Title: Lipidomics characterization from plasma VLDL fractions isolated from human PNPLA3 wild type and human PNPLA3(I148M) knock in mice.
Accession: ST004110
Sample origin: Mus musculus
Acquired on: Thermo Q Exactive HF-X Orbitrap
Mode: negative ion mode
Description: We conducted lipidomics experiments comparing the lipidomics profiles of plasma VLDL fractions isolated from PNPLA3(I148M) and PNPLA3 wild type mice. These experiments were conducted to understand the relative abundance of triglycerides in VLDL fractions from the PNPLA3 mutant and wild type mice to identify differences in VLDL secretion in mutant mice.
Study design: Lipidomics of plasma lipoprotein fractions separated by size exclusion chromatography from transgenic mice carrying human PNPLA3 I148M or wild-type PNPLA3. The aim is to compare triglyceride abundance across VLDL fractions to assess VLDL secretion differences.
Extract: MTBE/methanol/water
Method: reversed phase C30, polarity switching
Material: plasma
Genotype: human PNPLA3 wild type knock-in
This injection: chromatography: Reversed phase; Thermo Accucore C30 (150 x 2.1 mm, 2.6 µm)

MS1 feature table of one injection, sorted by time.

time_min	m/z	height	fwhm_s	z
6.47	371.876	9.9e4	23	-
6.51	249.116	7.0e4	25	-
6.51	548.949	5.5e4	6	-
6.53	472.911	7.3e4	34	-
6.53	623.865	7.2e4	12	-
6.53	383.080	7.1e4	8	-
6.54	225.007	1.3e5	31	-
6.54	225.908	7.5e4	16	-
6.54	384.949	5.9e4	18	-
6.56	636.878	1.0e5	22	-
6.56	376.068	7.8e4	20	-
6.56	212.965	7.6e4	87	-
6.56	242.177	7.4e4	38	-
6.57	250.981	9.1e4	20	-
6.57	573.891	7.8e4	14	-
6.57	650.832	7.4e4	12	-
6.58	668.842	1.2e5	30	-
6.58	248.828	8.9e4	86	-
6.58	490.859	8.1e4	26	-
6.58	585.910	6.0e4	17	-
6.58	227.028	5.9e4	11	-
6.58	471.943	5.8e4	11	-
6.60	354.302	1.1e5	7	-
6.60	359.108	6.3e4	22	-
6.60	660.816	5.7e4	6	-
6.61	249.120	7.6e4	17	-
6.61	534.867	7.2e4	11	-
6.61	607.852	6.9e4	29	-
6.63	586.838	1.4e5	69	-
6.63	588.835	1.1e5	98	-
6.63	505.904	5.9e4	10	-
6.63	301.527	5.4e4	12	-
6.64	538.927	2.1e5	61	-
6.64	500.907	1.2e5	91	-
6.64	466.945	1.1e5	60	-
6.64	249.964	8.2e4	15	-
6.64	644.804	8.1e4	25	-
6.64	838.949	7.8e4	18	-
6.64	602.916	6.2e4	12	-
6.64	517.922	5.1e4	15	-
6.66	357.905	6.5e4	12	-
6.67	538.861	2.0e5	80	-
6.67	624.859	1.9e5	19	-
6.67	472.936	1.4e5	78	-
6.67	460.892	1.0e5	26	-
6.67	230.041	6.7e4	10	-
6.69	642.807	1.6e5	40	-
6.69	346.998	9.8e4	18	-
6.69	494.853	9.1e4	53	-
6.69	249.215	8.6e4	9	-
6.69	212.979	8.6e4	13	-
6.69	572.822	7.7e4	22	-
6.69	346.885	7.7e4	35	-
6.69	569.869	5.7e4	9	-
6.70	201.099	9.1e4	15	-
6.72	225.005	1.4e5	21	-
6.72	372.114	8.2e4	15	-
6.72	245.989	7.1e4	9	-
6.73	236.930	1.3e5	7	-
6.73	621.868	9.1e4	84	-
6.73	522.910	9.1e4	36	-
6.73	294.954	7.4e4	24	-
6.73	574.819	6.7e4	12	-
6.75	249.023	1.2e5	54	-
6.75	392.820	5.5e4	11	-
6.76	249.010	1.4e5	6	-
6.76	247.795	9.6e4	28	-
6.76	239.067	6.1e4	15	-
6.78	626.856	5.8e4	11	-
6.78	230.956	5.7e4	10	-
6.79	508.869	6.0e4	15	-
6.79	692.781	5.8e4	14	-
6.81	514.895	7.8e4	21	-
6.81	582.884	6.8e4	19	-
6.82	590.833	8.3e4	12	-
6.84	301.526	6.6e4	10	-
6.85	470.939	2.2e5	100	-
6.85	548.883	9.1e4	43	-
6.85	736.586	8.4e4	10	-
6.85	619.871	8.2e4	10	-
6.87	556.871	1.1e5	14	-
6.87	325.185	9.5e4	48	-
6.87	585.910	8.6e4	6	-
6.87	666.845	6.9e4	25	-
6.87	470.914	6.5e4	20	-
6.87	688.959	6.0e4	6	-
6.89	262.990	9.7e4	114	-
6.89	737.581	6.2e4	5	-
6.89	572.822	5.6e4	4	-
6.91	554.874	2.2e5	66	-
6.91	598.923	7.4e4	10	-
6.91	346.860	6.8e4	11	-
6.92	456.898	1.0e5	59	-
6.92	249.214	1.0e5	8	-
6.92	353.955	7.3e4	24	-
6.92	727.649	5.5e4	8	-
6.96	670.839	9.2e4	40	-
6.96	244.114	6.8e4	7	-
6.96	623.865	6.7e4	15	-
6.96	384.949	6.5e4	9	-
6.96	474.907	6.4e4	9	-
6.96	253.145	5.4e4	9	-
6.96	538.839	5.2e4	5	-
6.97	658.821	1.4e5	7	-
6.97	225.002	1.3e5	16	-
6.97	743.596	1.0e5	100	-
6.97	660.818	6.7e4	11	-
6.97	249.014	6.5e4	7	-
6.97	243.060	5.9e4	6	-
6.98	219.098	6.5e4	23	-
7.00	236.930	9.1e4	9	-
7.00	357.117	6.4e4	7	-
7.01	230.041	6.2e4	21	-
7.03	249.023	1.6e5	21	-
7.03	346.998	9.0e4	20	-
7.03	736.587	8.9e4	45	-
7.03	619.871	8.7e4	4	-
7.03	359.109	8.6e4	19	-
7.04	506.897	2.0e5	92	-
7.04	458.895	1.2e5	13	-
7.06	248.830	1.1e5	39	-
7.06	748.621	6.2e4	13	-
7.07	242.177	8.1e4	28	-
7.07	574.819	7.4e4	14	-
7.07	369.103	7.1e4	14	-
7.09	566.892	6.2e4	13	-
7.10	468.942	2.2e5	107	-
7.10	552.943	1.5e5	34	-
7.10	616.871	1.2e5	81	-
7.10	666.845	6.7e4	12	-
7.10	650.831	6.7e4	20	-
7.12	250.161	1.0e5	39	-
7.12	371.876	6.1e4	9	-
7.12	237.076	5.7e4	5	-
7.13	471.943	7.6e4	19	-
7.15	602.854	1.5e5	56	-
7.15	250.980	6.6e4	5	-
7.16	486.952	1.1e5	29	-
7.16	737.582	8.2e4	20	-
7.16	460.892	6.8e4	13	-
7.18	590.898	1.1e5	73	-
7.18	287.069	5.2e4	7	-
7.19	576.883	1.1e5	83	-
7.19	508.893	9.1e4	59	-
7.19	838.949	7.6e4	52	-
7.19	490.859	7.2e4	57	-
7.19	590.832	6.2e4	16	-
7.21	536.864	1.6e5	93	-
7.21	482.958	1.5e5	86	-
7.21	554.939	9.3e4	75	-
7.21	267.068	8.7e4	7	-
7.21	815.606	8.2e4	14	-
7.21	472.911	7.0e4	18	-
7.22	582.910	1.4e5	73	-
7.22	522.911	8.8e4	31	-
7.22	504.877	7.6e4	77	-
7.24	550.945	1.5e5	81	-
7.24	506.872	1.0e5	69	-
7.24	330.112	6.2e4	6	-
7.24	655.830	6.0e4	11	-
7.25	248.730	1.4e5	28	-
7.25	372.127	6.4e4	17	-
7.27	640.810	1.7e5	76	-
7.27	735.583	1.6e5	35	-
7.27	690.784	8.6e4	85	-
7.27	249.214	8.2e4	36	-
7.27	201.099	6.9e4	19	-
7.27	396.892	6.1e4	11	-
7.27	474.908	6.0e4	11	-
7.27	357.117	5.0e4	6	-
7.28	568.893	1.9e5	80	-
7.28	534.932	1.2e5	30	-
7.30	540.858	1.6e5	78	-
7.30	762.603	1.0e5	113	-
7.30	359.108	7.6e4	40	-
7.30	571.894	7.5e4	28	-
7.30	299.098	7.4e4	28	-
7.31	540.924	1.1e5	75	-
7.31	727.649	7.4e4	19	-
7.31	574.820	5.0e4	15	-
7.32	536.930	2.0e5	79	-
7.34	548.883	7.6e4	37	-
7.34	688.958	7.4e4	10	-
7.34	294.179	6.7e4	5	-
7.36	610.843	1.3e5	32	-
7.36	514.922	1.3e5	68	-
7.36	250.161	8.9e4	41	-
7.36	670.838	8.6e4	28	-
7.36	573.892	8.1e4	40	-
7.36	609.849	7.1e4	21	-
7.37	814.603	2.0e5	31	-
7.37	652.829	1.7e5	97	-
7.37	484.955	1.5e5	72	-
7.37	589.903	5.8e4	6	-
7.39	542.854	1.1e5	37	-
7.39	492.856	9.4e4	31	-
7.40	688.787	1.2e5	76	-
7.40	638.813	1.2e5	98	-
7.40	343.124	7.1e4	12	-
7.40	346.885	5.6e4	7	-
7.42	248.827	8.9e4	17	-
7.42	702.804	7.6e4	13	-
7.42	508.869	7.2e4	25	-
7.43	634.881	1.3e5	36	-
7.43	598.922	1.0e5	25	-
7.43	572.822	7.7e4	35	-
7.43	644.805	6.9e4	22	-
7.43	532.932	5.9e4	11	-
7.44	247.795	8.3e4	41	-
7.44	267.068	7.4e4	9	-
7.44	505.904	6.1e4	9	-
7.44	470.913	5.0e4	13	-
7.46	263.985	1.6e5	15	-
7.46	362.942	8.0e4	6	-
7.46	367.135	6.1e4	28	-
7.46	239.903	5.6e4	5	-
7.47	548.949	8.0e4	59	-
7.47	227.028	5.5e4	37	-
7.49	249.040	1.8e5	8	-
7.49	632.883	9.5e4	68	-
7.49	249.117	9.2e4	40	-
7.49	494.853	7.5e4	20	-
7.49	460.892	6.9e4	10	-
7.49	346.997	6.3e4	12	-
7.50	225.004	1.2e5	14	-
7.50	472.912	9.5e4	18	-
7.50	623.865	9.1e4	14	-
7.50	330.112	7.9e4	7	-
7.50	212.882	6.5e4	11	-
7.50	519.919	6.2e4	12	-
7.50	372.128	5.7e4	7	-
7.50	244.114	5.7e4	28	-
7.52	480.961	7.5e4	12	-
7.54	644.805	7.7e4	23	-
7.54	212.965	7.6e4	53	-
7.54	242.177	7.4e4	7	-
7.54	346.885	5.0e4	5	-
7.55	587.907	1.0e5	74	-
7.55	508.869	7.5e4	4	-
7.55	249.220	6.7e4	12	-
7.56	346.861	5.3e4	10	-
7.58	249.010	1.7e5	7	-
7.58	376.068	9.3e4	21	-
7.58	384.949	8.0e4	12	-
7.59	236.930	8.0e4	43	-
7.59	222.878	5.1e4	5	-
7.61	249.964	9.2e4	16	-
7.64	230.042	5.4e4	15	-
7.64	737.582	5.2e4	19	-
7.65	598.923	8.8e4	9	-
7.65	287.069	5.8e4	8	-
7.67	793.630	1.3e5	21	-
7.67	619.871	8.4e4	8	-
7.67	626.857	7.1e4	10	-
7.67	256.956	6.7e4	6	-
7.68	514.894	8.8e4	90	-
7.68	744.599	7.1e4	27	-
7.70	267.068	7.7e4	7	-
7.70	242.177	7.0e4	5	-
7.71	372.128	8.0e4	5	-
7.71	794.635	5.5e4	5	-
7.73	353.955	7.6e4	26	-
7.79	249.964	8.8e4	14	-
7.79	384.948	6.6e4	11	-
7.79	299.098	5.3e4	9	-
7.80	357.117	5.9e4	12	-
7.80	239.903	5.5e4	6	-
7.81	584.841	1.0e5	101	-
7.81	346.997	7.2e4	14	-
7.83	225.000	1.2e5	19	-
7.83	248.830	9.4e4	68	-
7.83	242.177	6.9e4	8	-
7.84	587.907	5.3e4	9	-
7.87	230.041	6.2e4	9	-
7.89	249.214	7.8e4	10	-
7.90	212.965	7.6e4	8	-
7.92	598.922	6.6e4	8	-
7.92	267.068	6.2e4	11	-
7.92	378.932	5.3e4	9	-
7.93	376.068	7.1e4	23	-
7.93	460.892	5.7e4	10	-
7.95	294.954	8.4e4	25	-
7.99	210.884	5.7e4	5	-
7.99	301.525	5.4e4	10	-
8.02	248.827	7.5e4	9	-
8.02	231.048	6.1e4	13	-
8.05	225.003	1.2e5	15	-
8.07	249.023	1.5e5	11	-
8.07	236.930	8.9e4	34	-
8.07	688.787	7.3e4	13	-
8.07	621.868	5.7e4	14	-
8.08	209.154	6.4e4	18	-
8.08	372.127	6.1e4	11	-
8.09	644.804	6.5e4	7	-
8.09	456.898	6.4e4	18	-
8.09	670.839	5.8e4	7	-
8.11	514.921	1.0e5	4	-
8.11	367.135	6.5e4	13	-
8.12	458.895	8.0e4	42	-
8.12	249.964	7.9e4	11	-
8.12	542.854	5.9e4	6	-
8.12	571.893	5.6e4	12	-
8.12	253.145	5.4e4	11	-
8.14	248.937	1.5e5	11	-
8.14	248.730	1.1e5	4	-
8.14	244.114	8.2e4	100	-
8.14	212.882	5.5e4	11	-
8.17	224.999	1.2e5	14	-
8.17	294.954	7.3e4	13	-
8.17	247.794	7.1e4	25	-
8.17	267.068	7.0e4	7	-
8.17	522.910	5.2e4	19	-
8.18	602.854	9.3e4	45	-
8.18	600.920	5.8e4	6	-
8.18	414.985	5.6e4	7	-
8.20	346.860	5.4e4	5	-
8.21	838.949	8.4e4	27	-
8.23	372.128	5.3e4	12	-
8.24	582.883	5.5e4	14	-
8.26	230.041	7.2e4	39	-
8.26	285.909	5.4e4	9	-
8.27	242.177	9.9e4	17	-
8.27	330.112	7.4e4	17	-
8.27	690.785	7.1e4	10	-
8.27	588.835	6.5e4	15	-
8.29	492.856	8.1e4	9	-
8.29	249.964	7.6e4	7	-
8.29	212.965	6.0e4	17	-
8.30	208.073	7.9e4	130	-
8.30	670.837	6.2e4	8	-
8.32	362.942	7.1e4	17	-
8.32	688.959	6.5e4	14	-
8.33	359.108	8.6e4	36	-
8.33	486.952	7.7e4	11	-
8.33	456.898	6.6e4	10	-
8.33	231.048	5.6e4	6	-
8.35	343.124	8.8e4	11	-
8.35	692.780	5.4e4	10	-
8.36	584.840	6.9e4	6	-
8.36	209.154	5.8e4	10	-
8.36	522.910	5.6e4	9	-
8.38	249.015	9.1e4	20	-
8.38	376.068	8.0e4	11	-
8.38	367.135	6.4e4	11	-
8.38	623.866	6.2e4	7	-
8.38	506.872	6.0e4	11	-
8.39	554.939	8.0e4	12	-
8.39	267.068	7.9e4	19	-
8.39	736.587	5.3e4	9	-
8.40	472.936	9.6e4	49	-
8.42	396.892	8.6e4	28	-
8.42	353.955	6.2e4	7	-
8.43	225.002	1.3e5	40	-
8.43	243.060	9.2e4	105	-
8.43	249.119	9.2e4	103	-
8.43	844.949	7.9e4	36	-
8.43	621.868	5.1e4	12	-
8.45	249.010	1.9e5	10	-
8.45	838.948	7.4e4	35	-
8.46	325.185	8.3e4	43	-
8.46	357.117	5.0e4	4	-
8.48	540.924	8.7e4	50	-
8.48	384.948	6.8e4	39	-
8.48	542.854	6.8e4	7	-
8.48	494.852	5.0e4	9	-
8.49	301.527	5.9e4	11	-
8.51	756.947	5.3e4	8	-
8.52	588.836	6.7e4	9	-
8.54	294.954	7.7e4	10	-
8.58	311.169	9.1e4	88	-
8.60	236.930	1.0e5	29	-
8.60	250.161	9.8e4	61	-
8.60	247.794	9.2e4	30	-
8.60	367.135	6.2e4	14	-
8.61	299.098	9.3e4	32	-
8.61	208.073	7.4e4	17	-
8.64	248.730	1.6e5	28	-
8.65	458.895	7.6e4	40	-
8.65	346.997	7.2e4	15	-
8.65	229.008	5.9e4	12	-
8.67	396.892	6.8e4	7	-
8.68	248.831	1.0e5	41	-
8.68	616.870	7.5e4	11	-
8.68	343.124	5.7e4	14	-
8.68	362.876	5.0e4	12	-
8.71	456.898	6.1e4	10	-
8.71	311.048	5.1e4	9	-
8.73	210.884	5.5e4	5	-
8.74	248.827	1.0e5	13	-
8.74	249.964	7.6e4	7	-
8.76	688.958	6.9e4	11	-
8.76	230.041	6.7e4	19	-
8.77	249.015	8.3e4	7	-
8.77	500.907	7.5e4	21	-
8.79	212.965	6.2e4	28	-
8.80	353.955	7.9e4	6	-
8.80	554.939	6.4e4	10	-
8.82	621.868	5.8e4	20	-
8.83	242.177	7.7e4	35	-
8.85	638.814	6.5e4	10	-
